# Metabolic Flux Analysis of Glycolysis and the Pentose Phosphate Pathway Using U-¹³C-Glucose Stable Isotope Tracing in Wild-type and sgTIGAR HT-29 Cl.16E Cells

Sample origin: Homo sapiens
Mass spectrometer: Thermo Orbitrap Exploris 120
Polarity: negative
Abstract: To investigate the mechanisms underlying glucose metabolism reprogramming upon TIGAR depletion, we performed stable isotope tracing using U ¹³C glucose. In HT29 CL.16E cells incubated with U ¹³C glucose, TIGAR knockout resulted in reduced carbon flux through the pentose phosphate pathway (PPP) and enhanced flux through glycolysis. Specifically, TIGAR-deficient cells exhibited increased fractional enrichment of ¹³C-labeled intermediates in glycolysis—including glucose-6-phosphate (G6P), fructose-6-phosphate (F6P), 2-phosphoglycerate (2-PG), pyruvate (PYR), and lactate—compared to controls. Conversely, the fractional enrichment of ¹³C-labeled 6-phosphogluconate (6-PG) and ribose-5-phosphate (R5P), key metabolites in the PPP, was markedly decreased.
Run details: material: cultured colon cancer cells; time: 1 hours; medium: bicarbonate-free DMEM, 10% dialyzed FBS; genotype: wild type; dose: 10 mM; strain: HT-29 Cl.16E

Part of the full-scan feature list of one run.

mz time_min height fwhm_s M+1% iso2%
217.0030 2.12 1.0e6 17 - -
305.0231 2.12 4.5e5 30 - -
160.9355 2.14 2.6e5 1 - -
143.0462 2.16 6.2e5 1 - -
148.0485 2.17 4.1e5 1 - -
130.0510 2.17 4.1e5 2 - -
116.9286 2.17 4.6e5 16 - -
164.0753 2.17 2.3e5 5 - -
164.0670 2.17 2.2e5 1 - -
144.0666 2.18 2.4e5 4 - -
85.0043 2.19 4.7e5 14 - -
103.0401 2.19 4.0e5 2 - -
72.0091 2.19 8.4e5 1 - -
306.0834 2.19 3.7e5 6 - -
328.0779 2.19 2.8e5 8 - -
224.0277 2.19 2.7e5 8 - -
411.1412 2.19 2.5e5 4 - -
143.0462 2.20 1.6e6 2 7 2
515.1387 2.20 7.3e5 5 29 -
538.1936 2.20 5.9e5 4 - -
620.1965 2.20 5.5e5 4 - -
221.1135 2.20 2.8e5 4 - -
322.0609 2.20 2.7e5 6 - -
269.0546 2.20 1.8e6 4 9 29
433.1356 2.20 9.2e5 4 27 -
203.0866 2.20 3.3e5 5 - -
112.9856 2.20 2.7e5 18 - -
72.0091 2.21 9.8e5 2 - -
367.1065 2.21 4.6e5 4 16 -
702.1996 2.21 3.7e5 4 - -
280.0125 2.21 2.3e5 5 - -
445.0914 2.21 2.1e5 4 - -
168.9894 2.21 4.9e5 5 - -
597.1418 2.21 4.3e5 6 26 -
165.0689 2.21 2.1e5 3 - -
115.0401 2.21 4.3e5 3 - -
89.0244 2.21 3.3e5 13 - -
120.0316 2.21 2.1e5 23 - -
116.9286 2.22 5.7e5 8 - -
222.0303 2.22 5.6e5 6 - -
